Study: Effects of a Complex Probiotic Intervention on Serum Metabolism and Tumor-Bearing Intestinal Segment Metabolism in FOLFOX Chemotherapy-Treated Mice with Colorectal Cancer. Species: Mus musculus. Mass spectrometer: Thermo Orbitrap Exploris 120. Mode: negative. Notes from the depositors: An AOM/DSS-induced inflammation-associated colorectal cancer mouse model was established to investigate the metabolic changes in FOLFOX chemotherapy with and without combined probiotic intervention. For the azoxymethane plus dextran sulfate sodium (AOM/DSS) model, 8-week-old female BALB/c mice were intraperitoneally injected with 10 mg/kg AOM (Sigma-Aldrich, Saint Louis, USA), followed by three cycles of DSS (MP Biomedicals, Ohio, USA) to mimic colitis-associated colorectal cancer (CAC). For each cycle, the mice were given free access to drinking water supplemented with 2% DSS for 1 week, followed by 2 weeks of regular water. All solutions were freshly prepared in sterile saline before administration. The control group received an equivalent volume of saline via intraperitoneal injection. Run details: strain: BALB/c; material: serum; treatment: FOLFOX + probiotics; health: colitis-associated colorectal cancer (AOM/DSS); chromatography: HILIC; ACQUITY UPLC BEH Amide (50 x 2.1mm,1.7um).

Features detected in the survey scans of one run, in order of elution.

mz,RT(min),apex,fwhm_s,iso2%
617.270,0.92,5.1e5,21,-
335.077,0.92,4.1e5,8,-
139.001,0.92,3.9e5,6,-
281.087,0.92,3.3e5,8,-
424.085,0.92,3.1e5,8,-
285.963,0.92,2.6e5,6,-
602.979,0.92,2.4e5,6,-
355.019,0.92,2.1e5,7,-
127.014,0.92,1.9e5,6,-
753.996,0.92,1.9e5,4,-
194.045,0.92,1.6e5,17,-
171.051,0.92,1.6e5,7,-
294.928,0.92,1.5e5,9,-
578.375,0.92,1.3e5,17,-
350.088,0.92,1.2e5,6,-
860.533,0.92,1.2e5,23,-
344.984,0.92,1.2e5,7,-
789.611,0.92,1.2e5,12,-
297.151,0.92,1.1e5,24,-
499.053,0.92,1.1e5,5,-
718.535,0.92,1.0e5,11,-
422.980,0.92,1.0e5,5,-
128.046,0.92,9.9e4,7,-
587.005,0.92,9.1e4,5,-
722.047,0.92,8.9e4,3,-
88.004,0.92,8.0e4,12,-
858.518,0.92,7.8e4,5,-
279.033,0.94,8.8e5,8,-
205.159,0.94,3.1e5,26,-
515.027,0.94,1.3e5,5,-
398.933,0.94,9.2e4,9,-
475.009,0.94,7.4e4,4,-
116.928,0.95,1.4e6,32,-
618.953,0.95,2.0e5,6,-
440.059,0.95,1.7e5,7,-
354.118,0.95,1.5e5,11,-
253.018,0.95,1.2e5,7,-
199.169,0.95,1.1e5,16,-
192.050,0.95,1.1e5,3,-
597.302,0.95,9.4e4,10,-
155.020,0.95,9.3e4,13,-
143.107,0.95,9.3e4,10,-
896.527,0.95,8.7e4,20,-
137.986,0.96,6.2e5,23,-
206.012,0.96,3.6e5,31,-
186.986,0.96,3.1e5,9,-
1003.656,0.96,2.5e5,8,-
382.113,0.96,2.4e5,12,-
197.012,0.96,1.6e5,3,-
583.224,0.96,1.2e5,3,-
483.910,0.96,1.2e5,6,-
765.506,0.96,1.0e5,15,-
594.377,0.96,9.8e4,9,-
158.988,0.96,9.0e4,9,-
137.010,0.96,8.8e4,23,-
206.048,0.96,7.4e4,3,-
341.109,0.97,2.0e5,6,-
198.112,0.97,1.3e5,13,-
683.098,0.97,1.3e5,23,-
337.075,0.97,1.2e5,7,-
112.040,0.97,1.1e5,5,-
808.618,0.97,8.9e4,9,-
162.055,0.97,8.2e4,11,-
202.071,0.98,1.7e6,6,-
99.008,0.98,7.3e5,10,-
265.066,0.98,3.3e5,6,-
290.087,0.98,2.6e5,5,-
149.027,0.98,2.0e5,13,-
153.016,0.98,1.5e5,11,-
186.055,0.98,1.5e5,7,-
467.936,0.98,1.0e5,10,-
76.970,0.98,8.9e4,8,-
331.190,0.98,7.9e4,7,-
155.061,0.98,7.6e4,7,-
88.040,0.98,7.1e4,8,-
832.606,0.98,6.7e4,5,-
302.042,0.98,6.1e4,6,-
363.216,0.99,6.0e5,17,-
238.047,0.99,2.5e5,4,-
262.092,0.99,2.3e5,5,-
445.205,0.99,2.0e5,6,-
142.019,0.99,2.0e5,15,-
109.040,0.99,1.9e5,26,-
227.052,0.99,1.5e5,7,-
153.963,0.99,9.3e4,11,-
448.180,0.99,8.1e4,5,-
142.050,0.99,8.0e4,10,-
267.107,1.00,8.7e5,7,-
125.024,1.00,2.9e5,11,-
286.068,1.00,1.9e5,10,-
480.307,1.00,1.4e5,16,-
179.038,1.00,9.6e4,11,-
174.992,1.00,8.1e4,8,-
236.991,1.00,6.5e4,6,-
295.102,1.01,3.3e5,11,-
313.237,1.01,1.6e5,9,-
380.086,1.01,1.3e5,3,-
207.086,1.01,1.1e5,5,-
380.173,1.01,1.1e5,14,-
514.322,1.01,1.0e5,7,-
226.047,1.01,8.0e4,6,-
136.991,1.01,6.9e4,6,-
351.218,1.01,6.3e4,5,-
217.002,1.02,1.7e6,28,-
145.050,1.02,2.3e5,10,-
478.292,1.02,1.5e5,15,-
308.116,1.02,1.2e5,7,-
310.113,1.02,8.6e4,5,-
250.967,1.02,6.8e4,6,-
893.627,1.04,1.6e5,9,-
270.064,1.04,1.2e5,5,-
324.073,1.04,1.0e5,5,-
234.975,1.04,9.2e4,8,-
365.266,1.04,7.0e4,6,-
168.033,1.05,6.9e5,6,-
242.069,1.05,5.6e5,5,-
137.035,1.05,3.3e5,5,-
245.043,1.05,1.2e5,5,-
156.990,1.06,1.2e6,27,-
235.972,1.06,3.1e5,19,-
539.248,1.06,2.2e5,6,-
253.070,1.06,1.9e5,5,-
143.991,1.06,1.4e5,9,-
301.091,1.06,8.4e4,3,-
763.592,1.06,8.1e4,9,-
205.034,1.06,7.2e4,6,-
219.976,1.06,7.0e4,9,-
321.136,1.06,6.8e4,7,-
243.898,1.06,6.7e4,3,-
116.035,1.06,6.7e4,6,-
187.050,1.06,6.3e4,6,-
181.011,1.06,6.2e4,5,-
199.021,1.06,5.7e4,3,-
146.965,1.07,1.3e6,11,-
159.029,1.07,4.8e5,11,-
177.022,1.07,3.4e5,11,-
229.143,1.07,2.3e5,9,-
327.092,1.07,2.3e5,6,-
895.644,1.07,2.0e5,7,-
147.066,1.07,1.9e5,14,-
377.268,1.07,1.8e5,6,-
947.642,1.07,1.6e5,5,-
199.058,1.07,1.5e5,11,-
777.455,1.07,1.3e5,26,-
223.019,1.07,1.2e5,9,-
232.923,1.07,1.2e5,9,-
144.029,1.07,1.0e5,11,-
191.001,1.07,9.7e4,9,-
963.621,1.07,9.4e4,7,-
112.999,1.07,8.7e4,11,-
337.118,1.07,7.6e4,9,-
165.055,1.07,7.5e4,6,-
363.250,1.07,7.3e4,5,-
295.226,1.07,7.1e4,7,-
96.183,1.07,6.8e4,5,-
265.074,1.07,6.5e4,3,-
900.539,1.07,6.3e4,4,-
593.271,1.07,6.0e4,5,-
71.013,1.08,1.9e6,12,-
863.625,1.08,8.3e5,7,-
891.658,1.08,4.1e5,7,-
163.060,1.08,4.0e5,6,-
201.024,1.08,3.5e5,21,-
511.253,1.08,2.8e5,5,-
162.939,1.08,2.1e5,9,-
405.284,1.08,2.1e5,6,-
835.592,1.08,2.0e5,6,-
212.040,1.08,1.9e5,14,-
239.076,1.08,1.5e5,13,-
433.315,1.08,1.3e5,7,-
95.025,1.08,1.0e5,21,-
837.609,1.08,8.2e4,4,-
251.058,1.08,8.1e4,3,-
429.284,1.08,7.5e4,7,-
192.050,1.08,7.1e4,6,-
231.977,1.08,7.0e4,6,-
203.128,1.08,6.3e4,4,-
867.656,1.09,1.7e6,6,22
299.097,1.09,4.7e5,5,-
135.066,1.09,3.9e5,4,-
893.673,1.09,2.4e5,7,-
873.701,1.09,2.0e5,11,-
949.660,1.09,1.0e5,5,-
431.300,1.09,8.9e4,9,-
325.064,1.10,5.4e5,3,-
331.077,1.10,4.6e5,3,-
223.081,1.10,2.1e5,5,-
341.038,1.10,1.9e5,3,-
476.276,1.10,1.8e5,12,-
138.019,1.10,1.5e5,26,-
118.969,1.10,1.4e5,5,-
132.946,1.10,1.4e5,4,-
554.258,1.10,7.3e4,4,-
236.092,1.11,1.1e6,7,-
424.196,1.11,9.3e5,6,-
303.082,1.11,7.4e5,3,-
870.628,1.11,7.1e5,7,21
111.019,1.11,6.2e5,3,-
116.972,1.11,3.6e5,5,-
395.098,1.11,2.9e5,21,-
301.019,1.11,2.7e5,3,-
183.015,1.11,2.4e5,21,-
209.948,1.11,1.7e5,6,-
432.222,1.11,1.2e5,8,-
316.993,1.11,1.2e5,3,-
134.047,1.11,1.1e5,6,-
137.917,1.11,9.9e4,3,-
205.028,1.11,9.7e4,13,-
114.019,1.11,8.6e4,10,-
119.946,1.12,1.0e6,5,-
226.011,1.12,8.7e5,13,-
311.221,1.12,7.5e5,13,-
230.024,1.12,7.0e5,13,-
605.269,1.12,6.1e5,4,-
135.920,1.12,3.4e5,3,-
183.006,1.12,3.4e5,13,-
899.553,1.12,3.3e5,3,-
121.943,1.12,3.0e5,5,-
452.276,1.12,2.3e5,9,-
898.540,1.12,2.3e5,9,-
192.958,1.12,1.8e5,3,-
297.073,1.12,1.7e5,23,-
110.024,1.12,1.6e5,5,-
367.044,1.12,1.5e5,3,-
125.899,1.12,1.3e5,31,-
852.495,1.12,1.3e5,4,-
875.666,1.12,1.2e5,18,-
82.954,1.12,1.2e5,5,-
290.142,1.12,1.2e5,6,-
171.040,1.12,1.1e5,11,-
377.207,1.12,1.1e5,13,-
577.300,1.12,1.1e5,13,-
878.517,1.12,1.1e5,4,-
179.996,1.12,1.0e5,17,-
186.113,1.12,1.0e5,7,-
237.123,1.12,9.0e4,13,-
944.557,1.12,8.2e4,3,-
764.555,1.12,8.1e4,10,-
394.102,1.12,7.9e4,12,-
748.524,1.12,7.8e4,7,-
213.029,1.12,7.6e4,4,-
199.037,1.13,1.3e6,6,-
869.619,1.13,7.1e5,7,-
214.019,1.13,6.9e5,25,-
397.177,1.13,5.8e5,11,19
201.034,1.13,4.2e5,6,-
369.059,1.13,4.0e5,4,-
901.557,1.13,3.9e5,3,-
200.055,1.13,3.5e5,5,-
844.557,1.13,2.9e5,6,-
915.526,1.13,2.6e5,5,-
241.011,1.13,2.6e5,14,-
903.567,1.13,2.1e5,5,-
846.563,1.13,2.0e5,6,-
215.020,1.13,2.0e5,9,-
254.068,1.13,1.9e5,17,-
768.529,1.13,1.8e5,5,-
168.857,1.13,1.7e5,3,-
150.886,1.13,1.7e5,3,-
152.883,1.13,1.7e5,3,-
300.747,1.13,1.5e5,3,-
166.860,1.13,1.5e5,3,-
880.523,1.13,1.4e5,5,-
897.538,1.13,1.3e5,3,-
182.949,1.13,1.3e5,3,-
850.486,1.13,1.3e5,3,-
894.491,1.13,1.2e5,3,-
171.888,1.13,1.1e5,3,-
975.493,1.13,1.1e5,3,-
913.512,1.13,1.1e5,3,-
879.519,1.13,1.0e5,3,-
866.461,1.13,1.0e5,3,-
927.576,1.13,8.8e4,3,-
838.570,1.13,7.8e4,3,-
130.014,1.13,6.2e4,8,-
854.500,1.13,6.1e4,3,-
792.528,1.15,1.4e6,9,-
820.559,1.15,1.4e6,8,53
794.543,1.15,1.1e6,11,39
369.227,1.15,1.1e6,14,-
867.611,1.15,6.5e5,11,-
96.922,1.15,5.0e5,17,-
840.529,1.15,4.7e5,9,39
811.549,1.15,4.0e5,9,43
222.025,1.15,3.8e5,8,-
228.992,1.15,3.7e5,15,-
405.203,1.15,3.6e5,14,44
816.528,1.15,3.4e5,7,-
917.538,1.15,3.4e5,4,73
231.027,1.15,3.4e5,13,-
163.839,1.15,3.1e5,15,-
123.901,1.15,2.8e5,11,-
144.869,1.15,2.5e5,10,-
818.539,1.15,2.5e5,10,-
868.558,1.15,2.2e5,11,54
347.083,1.15,1.8e5,5,-
739.534,1.15,1.7e5,5,-
281.014,1.15,1.4e5,7,-
93.511,1.15,1.2e5,5,-
182.834,1.15,1.2e5,3,-
403.188,1.15,1.1e5,5,-
398.102,1.15,9.6e4,7,-
413.245,1.15,8.2e4,4,-
196.001,1.15,7.8e4,3,-
110.898,1.16,1.7e6,11,-
307.083,1.16,4.1e5,3,-
253.018,1.16,4.0e5,3,-
532.285,1.16,3.4e5,6,39
112.895,1.16,2.7e5,11,-
146.866,1.16,2.3e5,9,-
345.154,1.16,1.3e5,7,-
93.735,1.16,1.3e5,7,-
815.582,1.16,1.2e5,12,-
185.003,1.16,1.0e5,7,-
182.929,1.16,9.0e4,3,-
167.833,1.16,8.7e4,5,-
169.833,1.16,7.4e4,3,-
210.982,1.20,1.5e5,12,-
208.985,1.21,4.0e5,13,-
498.324,1.21,2.7e5,13,-
330.480,1.21,1.8e5,24,-
328.483,1.21,1.7e5,29,-
606.991,1.21,1.3e5,20,-
692.001,1.21,1.3e5,11,-
226.995,1.22,1.3e6,15,-
142.972,1.22,9.8e5,30,-
245.077,1.22,9.6e5,5,-
308.072,1.22,8.9e5,5,-
195.975,1.22,8.4e5,30,-
1050.014,1.22,7.7e5,29,-
836.673,1.22,7.4e5,26,-
839.999,1.22,5.9e5,30,-
837.004,1.22,5.0e5,30,-
197.972,1.22,3.9e5,30,-
978.012,1.22,3.3e5,28,-
259.021,1.22,3.1e5,13,-
927.672,1.22,2.9e5,25,-
875.335,1.22,2.7e5,28,-
785.666,1.22,2.6e5,29,-
1048.017,1.22,2.5e5,30,-
803.333,1.22,2.5e5,8,-
371.075,1.22,2.2e5,4,-
198.953,1.22,2.2e5,7,-
355.983,1.22,1.9e5,15,-
766.666,1.22,1.9e5,14,-
162.842,1.22,1.7e5,14,-
730.665,1.22,1.6e5,16,-
208.934,1.22,1.6e5,11,-
229.030,1.22,1.6e5,12,-
312.224,1.22,1.6e5,11,-
623.993,1.22,1.6e5,19,-
157.061,1.22,1.6e5,13,-
303.978,1.22,1.5e5,15,-
678.328,1.22,1.5e5,28,-
1060.024,1.22,1.5e5,4,-
199.001,1.22,1.5e5,8,-
836.338,1.22,1.4e5,13,-
464.985,1.22,1.3e5,14,-
781.006,1.22,1.2e5,7,-
383.483,1.22,1.0e5,5,-
873.003,1.22,1.0e5,4,-
140.975,1.23,9.2e5,30,-
838.669,1.23,6.8e5,26,-
148.028,1.23,6.3e5,5,-
193.978,1.23,5.8e5,30,-
693.998,1.23,5.2e5,26,-
783.002,1.23,4.1e5,29,-
144.969,1.23,3.5e5,30,-
784.334,1.23,3.4e5,16,-
801.336,1.23,2.7e5,29,-
800.670,1.23,2.6e5,10,-
834.674,1.23,2.5e5,19,-
692.668,1.23,2.5e5,13,-
640.330,1.23,2.4e5,13,-
150.025,1.23,2.4e5,5,-
515.991,1.23,2.4e5,7,-
497.657,1.23,2.2e5,11,-
551.326,1.23,2.2e5,27,-
462.987,1.23,2.0e5,30,-
329.481,1.23,2.0e5,26,-
642.327,1.23,1.9e5,28,-
767.331,1.23,1.9e5,29,-
841.331,1.23,1.9e5,7,-
500.985,1.23,1.8e5,11,-
198.017,1.23,1.8e5,18,-
946.673,1.23,1.7e5,30,-
97.965,1.23,1.6e5,9,-
942.677,1.23,1.6e5,28,-
517.322,1.23,1.6e5,11,-
841.996,1.23,1.6e5,18,-
729.000,1.23,1.5e5,3,-
246.980,1.23,1.5e5,46,-
781.670,1.23,1.5e5,27,-
947.749,1.23,1.4e5,15,-
515.325,1.23,1.3e5,5,-
678.993,1.23,1.3e5,7,-
305.008,1.23,1.3e5,9,-
840.329,1.23,1.2e5,6,-
1185.517,1.23,1.2e5,5,-
248.979,1.23,1.2e5,12,-
